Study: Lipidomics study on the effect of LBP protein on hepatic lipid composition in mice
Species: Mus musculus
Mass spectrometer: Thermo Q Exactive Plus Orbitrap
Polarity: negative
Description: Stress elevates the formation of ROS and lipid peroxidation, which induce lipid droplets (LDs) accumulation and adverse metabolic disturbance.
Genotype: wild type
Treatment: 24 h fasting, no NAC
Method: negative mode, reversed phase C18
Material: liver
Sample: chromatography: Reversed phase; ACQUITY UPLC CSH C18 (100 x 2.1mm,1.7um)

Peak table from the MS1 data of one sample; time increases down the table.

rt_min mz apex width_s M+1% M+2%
3.36 776.5154 2.5e5 10 - -
3.36 630.4791 2.2e5 9 - -
3.36 236.1051 2.1e5 61 - -
3.36 470.1604 1.9e5 12 - -
3.36 608.3196 1.8e5 17 - -
3.36 402.8848 1.7e5 16 - -
3.36 520.9099 1.6e5 24 - -
3.36 582.8812 1.6e5 30 - -
3.36 339.2540 1.5e5 19 - -
3.36 371.2410 1.4e5 16 - -
3.36 328.9036 1.2e5 28 - -
3.36 660.4263 1.1e5 13 - -
3.36 459.1155 1.1e5 16 - -
3.36 657.4003 1.0e5 14 - -
3.36 326.9037 1.0e5 19 - -
3.36 858.4773 1.0e5 27 - -
3.36 954.6634 9.3e4 13 - -
3.36 415.2085 9.1e4 12 - -
3.36 257.9187 9.1e4 13 - -
3.36 338.1974 8.6e4 39 - -
3.36 662.5057 7.7e4 8 - -
3.36 505.3351 7.0e4 12 - -
3.36 484.2124 7.0e4 11 - -
3.36 325.9060 6.7e4 11 - -
3.36 522.1949 6.5e4 11 - -
3.38 425.1585 7.1e5 21 - -
3.38 294.1791 2.3e5 73 - -
3.38 362.9409 1.9e5 18 - -
3.38 226.9656 1.8e5 20 - -
3.38 559.4735 1.8e5 10 55 -
3.38 256.9549 1.7e5 20 - -
3.38 294.9531 1.4e5 18 - -
3.38 576.8645 1.4e5 20 - -
3.38 347.2203 1.3e5 13 - -
3.38 451.1143 1.3e5 21 - -
3.38 441.2077 1.2e5 10 - -
3.38 225.1128 9.9e4 52 - -
3.38 439.8887 8.4e4 18 - -
3.38 650.8684 8.4e4 13 - -
3.38 745.5801 8.3e4 7 - -
3.38 827.4926 8.2e4 13 - -
3.38 422.2706 7.0e4 9 - -
3.38 343.2276 5.8e4 14 - -
3.40 455.1126 1.6e5 20 - -
3.40 393.8937 1.1e5 17 - -
3.40 725.4254 5.9e4 7 - -
3.40 210.9492 5.8e4 8 - -
3.42 470.2887 3.6e5 11 28 -
3.42 316.9477 3.3e5 31 - -
3.42 562.3134 2.3e5 17 - -
3.42 534.1539 2.1e5 20 - -
3.42 452.9227 2.1e5 31 - -
3.42 734.5032 1.3e5 10 - -
3.42 478.3321 1.2e5 9 - -
3.42 461.2008 1.2e5 13 - -
3.42 400.2889 9.9e4 7 - -
3.42 378.1510 7.9e4 21 - -
3.44 466.3307 5.4e5 10 27 -
3.44 340.2855 4.5e5 10 22 -
3.44 457.1132 2.3e5 21 - -
3.44 367.2470 8.8e4 12 - -
3.44 698.2872 6.3e4 8 - -
3.47 515.3524 5.3e5 11 37 -
3.47 454.1136 1.6e5 21 - -
3.47 449.2698 1.3e5 11 - -
3.47 760.4774 9.4e4 7 - -
3.49 551.3293 3.5e5 11 33 39
3.49 277.1226 1.8e5 18 - -
3.49 448.3046 1.2e5 10 - -
3.49 744.4231 7.7e4 7 - -
3.49 483.3335 7.4e4 11 - -
3.49 491.3216 5.9e4 19 - -
3.49 620.3756 5.8e4 8 - -
3.51 341.1423 1.6e5 11 - -
3.54 708.4068 6.1e5 10 60 -
3.54 692.4119 2.9e5 10 54 -
3.54 553.4590 2.1e5 13 35 -
3.54 404.1613 1.1e5 34 - -
3.54 722.4610 5.7e4 13 - -
3.56 474.1714 1.9e5 13 40 -
3.56 675.3356 1.7e5 10 55 -
3.56 758.4221 1.6e5 7 53 -
3.56 573.3586 1.4e5 10 34 -
3.56 570.4490 1.1e5 10 30 -
3.56 448.1480 8.9e4 24 - -
3.56 543.4299 8.7e4 11 - -
3.56 458.1766 7.5e4 11 - -
3.56 742.4275 6.7e4 6 65 -
3.58 355.2642 3.4e5 11 26 -
3.58 667.4401 8.4e4 19 53 -
3.58 427.1788 7.3e4 11 - -
3.58 784.4384 7.0e4 8 59 -
3.58 445.1689 6.4e4 10 - -
3.58 682.5917 6.3e4 18 - -
3.58 500.1872 5.8e4 13 - -
3.60 734.4229 3.1e5 11 52 19
3.60 578.3487 1.9e5 17 - -
3.60 325.2747 1.4e5 11 - -
3.60 496.3047 1.1e5 10 47 -
3.60 718.4272 1.1e5 11 - -
